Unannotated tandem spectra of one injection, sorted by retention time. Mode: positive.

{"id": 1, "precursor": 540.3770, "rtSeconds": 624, "mz_values": [371.1617], "intensity_values": [1000]}

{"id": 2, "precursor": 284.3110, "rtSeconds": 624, "mz_values": [116.1085, 240.2331], "intensity_values": [703, 1000]}

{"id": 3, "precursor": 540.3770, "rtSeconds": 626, "mz_values": [108.8599, 371.1612, 496.8307, 503.4632], "intensity_values": [614, 719, 706, 1000]}

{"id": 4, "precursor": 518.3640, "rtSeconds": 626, "mz_values": [281.0530], "intensity_values": [1000]}

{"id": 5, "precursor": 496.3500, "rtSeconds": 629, "mz_values": [371.1635, 455.3089], "intensity_values": [1000, 556]}

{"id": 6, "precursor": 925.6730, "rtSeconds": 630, "mz_values": [924.5359, 925.5490, 925.6428, 925.7349], "intensity_values": [6, 14, 1000, 29]}

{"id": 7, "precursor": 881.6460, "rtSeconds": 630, "mz_values": [880.6469, 881.5239, 881.6168, 881.7069], "intensity_values": [5, 10, 1000, 29]}

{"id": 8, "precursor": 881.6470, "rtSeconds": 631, "mz_values": [881.5252, 881.6161, 881.7082], "intensity_values": [8, 1000, 26]}

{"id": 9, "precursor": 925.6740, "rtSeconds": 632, "mz_values": [839.5909], "intensity_values": [1000]}

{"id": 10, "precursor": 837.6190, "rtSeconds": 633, "mz_values": [837.4998, 837.5906, 837.6804], "intensity_values": [9, 1000, 29]}

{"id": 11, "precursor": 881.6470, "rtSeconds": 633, "mz_values": [605.2376, 795.5672, 796.5529, 799.5319], "intensity_values": [939, 586, 1000, 719]}

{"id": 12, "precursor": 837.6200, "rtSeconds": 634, "mz_values": [837.5053, 837.5908, 837.6735], "intensity_values": [9, 1000, 34]}

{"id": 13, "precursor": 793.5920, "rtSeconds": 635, "mz_values": [793.4788, 793.5649, 793.6508], "intensity_values": [10, 1000, 28]}

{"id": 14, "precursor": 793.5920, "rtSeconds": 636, "mz_values": [793.4805, 793.5640, 793.6495], "intensity_values": [13, 1000, 30]}

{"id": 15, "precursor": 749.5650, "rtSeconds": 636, "mz_values": [749.4651, 749.5383, 749.6202], "intensity_values": [7, 1000, 32]}

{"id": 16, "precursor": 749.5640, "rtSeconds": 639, "mz_values": [748.5247, 748.5791, 749.4564, 749.5378, 749.6191], "intensity_values": [9, 14, 11, 1000, 26]}

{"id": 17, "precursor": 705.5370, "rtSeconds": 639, "mz_values": [704.5037, 705.4296, 705.5117, 705.5913], "intensity_values": [6, 8, 1000, 28]}

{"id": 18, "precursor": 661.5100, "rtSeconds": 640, "mz_values": [551.3279, 607.3924], "intensity_values": [595, 1000]}

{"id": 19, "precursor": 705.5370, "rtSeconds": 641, "mz_values": [607.3905, 663.4520], "intensity_values": [853, 1000]}

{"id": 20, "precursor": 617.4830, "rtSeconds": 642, "mz_values": [617.1364, 617.3810, 617.4601, 617.5339], "intensity_values": [5, 9, 1000, 33]}

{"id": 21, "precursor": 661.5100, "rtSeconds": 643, "mz_values": [495.2654, 551.3275, 552.3297, 575.2621, 607.3884, 608.3918], "intensity_values": [160, 569, 203, 166, 1000, 339]}

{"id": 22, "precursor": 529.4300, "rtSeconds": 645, "mz_values": [529.2839, 529.3306, 529.3468, 529.4078, 529.4705], "intensity_values": [26, 7, 6, 1000, 27]}

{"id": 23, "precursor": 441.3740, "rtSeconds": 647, "mz_values": [156.1387, 341.0181, 357.1443, 358.1485, 359.1427, 399.2099, 400.2121, 401.1610], "intensity_values": [1000, 900, 291, 375, 278, 365, 248, 174]}

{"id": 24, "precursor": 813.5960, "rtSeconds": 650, "mz_values": [89.0604, 133.0844, 311.2970, 534.2603, 535.2719, 536.2724, 650.5685], "intensity_values": [78, 98, 105, 174, 1000, 366, 106]}

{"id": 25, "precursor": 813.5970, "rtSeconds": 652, "mz_values": [184.0722, 534.2599, 535.2709, 536.2755, 537.2775], "intensity_values": [79, 212, 1000, 316, 79]}

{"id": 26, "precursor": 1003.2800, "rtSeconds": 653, "mz_values": [357.0676, 371.1001, 372.1037, 373.1026, 431.0826], "intensity_values": [944, 665, 1000, 936, 613]}

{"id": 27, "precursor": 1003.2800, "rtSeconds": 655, "mz_values": [357.0651, 371.1036, 372.1024, 373.0996, 374.1010, 431.0871, 447.1168], "intensity_values": [662, 542, 743, 1000, 779, 490, 734]}

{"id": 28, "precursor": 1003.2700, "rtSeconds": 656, "mz_values": [357.0684, 372.1043, 373.0999, 374.1024, 431.0856, 447.1180, 837.5905], "intensity_values": [833, 971, 1000, 565, 563, 776, 518]}

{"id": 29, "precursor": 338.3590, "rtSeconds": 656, "mz_values": [256.2639, 257.2669], "intensity_values": [1000, 197]}

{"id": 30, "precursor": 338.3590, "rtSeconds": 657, "mz_values": [256.2639, 257.2671], "intensity_values": [1000, 185]}

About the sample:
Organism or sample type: Camellia sinensis
Material: green tea
Data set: Interlaboratory Comparison of Untargeted Mass Spectrometry Data Uncovers Underlying Causes for Variability
Keywords: natural products, green tea, comparison
Repository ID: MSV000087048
